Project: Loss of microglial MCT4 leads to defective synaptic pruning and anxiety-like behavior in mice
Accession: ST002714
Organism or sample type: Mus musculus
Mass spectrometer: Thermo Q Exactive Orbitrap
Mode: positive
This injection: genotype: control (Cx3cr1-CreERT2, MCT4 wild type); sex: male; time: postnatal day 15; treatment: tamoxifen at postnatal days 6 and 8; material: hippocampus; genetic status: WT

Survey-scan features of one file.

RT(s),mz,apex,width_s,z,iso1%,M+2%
71,126.956,5.2e4,15,-,-,-
71,125.038,5.0e4,17,-,-,-
72,106.029,5.1e4,17,-,-,-
72,193.989,4.8e4,25,-,-,-
72,132.048,4.2e4,26,-,-,-
72,181.015,4.1e4,6,-,-,-
72,112.519,4.0e4,4,-,-,-
72,243.026,3.8e4,7,-,-,-
72,213.019,3.3e4,2,-,-,-
72,367.150,1.9e5,8,1,26,-
72,98.995,5.2e4,46,-,-,-
72,91.528,3.0e4,4,-,-,-
72,138.495,3.5e5,19,-,-,-
72,144.043,6.7e4,27,-,-,-
72,130.492,4.9e4,3,-,-,-
72,608.088,4.0e4,14,-,-,-
72,199.015,3.7e4,4,-,-,-
72,197.020,3.1e4,2,-,-,-
72,249.970,2.8e4,3,-,-,-
73,110.017,1.8e5,6,-,-,-
73,98.016,8.8e4,39,-,-,-
73,135.992,5.5e4,19,-,-,-
73,110.027,5.4e4,11,-,-,-
73,217.105,5.2e4,5,-,-,-
73,199.988,6.6e5,45,-,-,-
73,68.993,3.8e5,11,-,-,-
73,102.013,2.5e5,45,-,-,-
73,176.014,2.5e5,45,-,-,-
73,168.017,2.5e5,18,-,-,-
73,312.943,2.2e5,9,-,-,-
73,85.076,1.4e5,24,-,-,-
73,83.063,1.1e5,9,-,-,-
73,275.960,5.3e4,18,-,-,-
73,214.518,4.2e4,5,-,-,-
73,127.050,4.2e4,6,-,-,-
73,157.029,4.0e4,8,-,-,-
73,417.847,3.8e4,2,-,-,-
73,189.980,3.5e4,6,-,-,-
73,82.022,2.3e5,23,-,-,-
73,227.983,1.2e5,47,-,-,-
73,145.035,7.3e4,18,-,-,-
73,159.006,6.0e4,37,-,-,-
73,115.029,5.9e4,23,-,-,-
73,182.962,3.6e4,6,-,-,-
73,116.524,3.4e4,6,-,-,-
73,184.961,3.2e4,3,-,-,-
73,143.959,3.1e4,3,-,-,-
75,171.993,4.7e5,41,-,-,-
75,126.990,1.2e5,45,-,-,-
75,255.944,1.1e5,11,-,-,-
75,83.517,1.0e5,7,-,-,-
75,210.933,6.7e4,27,-,-,-
75,174.999,6.4e4,11,-,-,-
75,183.982,4.8e4,11,-,-,-
75,231.971,4.0e4,5,-,-,-
75,167.977,3.4e4,4,-,-,-
75,110.028,3.4e4,2,-,-,-
75,212.001,3.3e4,3,-,-,-
75,190.979,3.1e4,7,-,-,-
75,184.485,2.9e4,2,-,-,-
75,98.509,1.3e5,9,-,-,-
75,136.931,3.8e4,7,-,-,-
75,209.974,3.6e4,3,-,-,-
75,227.128,3.1e4,3,-,-,-
75,260.924,2.9e4,4,-,-,-
75,140.982,2.7e4,3,-,-,-
75,164.136,4.1e4,30,-,-,-
75,213.979,3.8e4,7,-,-,-
75,131.969,3.6e4,5,-,-,-
75,118.032,3.6e4,10,-,-,-
75,183.138,3.4e4,2,-,-,-
75,225.996,3.0e4,3,-,-,-
75,132.066,2.9e4,4,-,-,-
75,210.050,2.8e4,1,-,-,-
75,150.014,2.5e4,2,-,-,-
76,81.014,8.1e4,21,-,-,-
76,380.887,3.9e4,3,-,-,-
76,152.903,2.9e4,2,-,-,-
76,86.006,2.5e4,3,-,-,-
76,141.994,4.0e4,10,-,-,-
76,82.019,3.7e4,7,-,-,-
76,106.992,3.5e4,2,-,-,-
76,70.065,3.5e4,4,-,-,-
76,136.076,3.5e4,11,-,-,-
76,124.087,3.5e4,6,-,-,-
76,282.905,3.5e4,8,-,-,-
77,382.837,2.7e4,3,-,-,-
77,102.037,1.1e5,7,-,-,-
77,276.897,9.2e4,33,-,-,-
77,226.951,7.6e4,19,-,-,-
77,417.847,4.8e4,26,-,-,-
77,242.873,4.7e4,11,-,-,-
77,130.492,4.6e4,2,-,-,-
77,197.154,4.3e4,5,-,-,-
77,182.996,4.1e4,7,-,-,-
77,97.040,3.8e4,11,-,-,-
77,391.284,3.6e4,10,-,-,-
77,138.055,3.4e4,3,-,-,-
77,125.972,3.2e4,3,-,-,-
77,127.112,2.7e4,5,-,-,-
77,143.107,2.7e4,5,-,-,-
77,125.964,2.6e4,4,-,-,-
78,107.529,6.5e4,10,-,-,-
78,70.514,6.4e4,13,-,-,-
78,89.002,3.2e4,5,-,-,-
78,182.978,9.2e4,10,-,-,-
78,97.534,4.0e4,3,-,-,-
78,264.989,3.6e4,2,-,-,-
78,98.060,3.1e4,5,-,-,-
78,87.055,4.1e4,13,-,-,-
78,133.927,3.7e4,2,-,-,-
78,158.045,2.6e4,2,-,-,-
79,288.942,4.0e4,15,-,-,-
79,130.967,2.4e5,41,-,-,-
79,106.992,3.2e4,7,-,-,-
79,141.965,4.0e4,8,-,-,-
79,125.961,3.8e4,13,-,-,-
79,100.513,3.3e4,4,-,-,-
80,214.517,4.0e4,3,-,-,-
80,307.083,2.8e5,10,2,31,-
80,157.123,3.5e4,10,-,-,-
80,143.963,2.8e4,7,-,-,-
80,79.520,1.2e5,20,-,-,-
80,94.521,3.5e4,7,-,-,-
80,100.030,3.3e4,2,-,-,-
80,325.043,2.8e4,2,-,-,-
81,144.957,7.6e4,30,-,-,-
81,143.959,4.5e4,11,-,-,-
81,213.979,4.1e4,7,-,-,-
81,204.919,3.3e4,4,-,-,-
81,125.003,3.3e4,6,-,-,-
81,67.510,3.3e4,3,-,-,-
81,140.982,3.3e4,3,-,-,-
81,199.169,3.1e4,12,-,-,-
81,135.946,2.7e4,3,-,-,-
81,162.967,7.5e4,26,-,-,-
81,129.091,4.0e4,10,-,-,-
81,225.131,2.9e4,10,-,-,-
81,79.517,2.8e4,3,-,-,-
81,74.975,2.6e4,2,-,-,-
81,120.981,2.4e5,19,-,-,-
81,91.025,1.5e5,49,-,-,-
81,132.975,1.4e5,52,-,-,-
81,182.977,9.8e4,9,-,-,-
81,158.973,6.9e4,34,-,-,-
81,113.007,6.6e4,3,-,-,-
81,136.953,6.0e4,12,-,-,-
81,118.065,4.6e4,7,-,-,-
81,149.060,4.4e4,19,-,-,-
81,131.049,3.7e4,5,-,-,-
81,275.960,3.2e4,7,-,-,-
81,165.983,3.1e4,8,-,-,-
81,87.092,2.8e4,3,-,-,-
81,187.133,2.6e4,4,-,-,-
82,99.044,1.1e5,59,-,-,-
82,161.970,5.4e4,34,-,-,-
82,213.185,3.1e4,3,-,-,-
82,100.112,3.0e4,3,-,-,-
82,72.009,4.1e4,4,-,-,-
82,107.951,3.0e4,5,-,-,-
82,326.920,2.9e4,2,-,-,-
82,128.046,2.7e4,5,-,-,-
83,84.960,3.1e5,49,-,-,-
83,154.985,1.1e5,3,-,-,-
83,154.942,6.5e4,11,-,-,-
83,204.967,5.4e4,30,-,-,-
83,117.970,4.4e4,8,-,-,-
83,183.138,3.6e4,10,-,-,-
83,84.081,8.4e4,49,-,-,-
83,81.070,7.6e4,56,-,-,-
83,88.525,5.4e4,8,-,-,-
83,77.001,4.0e4,5,-,-,-
83,223.523,3.2e4,4,-,-,-
83,123.965,3.1e4,2,-,-,-
83,109.065,3.0e4,6,-,-,-
83,143.107,2.9e4,3,-,-,-
83,82.537,3.6e5,52,-,-,-
83,73.065,1.6e5,33,-,-,-
83,261.037,2.3e4,3,-,-,-
84,113.968,1.3e5,13,-,-,-
84,118.943,1.0e5,27,-,-,-
84,181.084,3.5e4,2,-,-,-
84,106.029,2.8e4,2,-,-,-
84,189.477,4.2e4,9,-,-,-
84,121.101,3.6e4,18,-,-,-
84,141.051,3.4e4,8,-,-,-
84,264.990,3.1e4,3,-,-,-
84,225.996,2.9e4,2,-,-,-
84,119.037,4.9e4,10,-,-,-
84,266.011,3.5e4,9,-,-,-
84,139.112,3.1e4,7,-,-,-
85,136.931,2.9e4,3,-,-,-
85,104.523,9.9e4,14,-,-,-
85,184.990,5.4e4,7,-,-,-
85,120.966,5.1e4,14,-,-,-
85,141.953,5.0e4,18,-,-,-
85,187.964,4.9e4,15,-,-,-
85,184.961,4.2e4,14,-,-,-
85,608.088,4.2e4,3,-,-,-
85,217.105,3.5e4,2,-,-,-
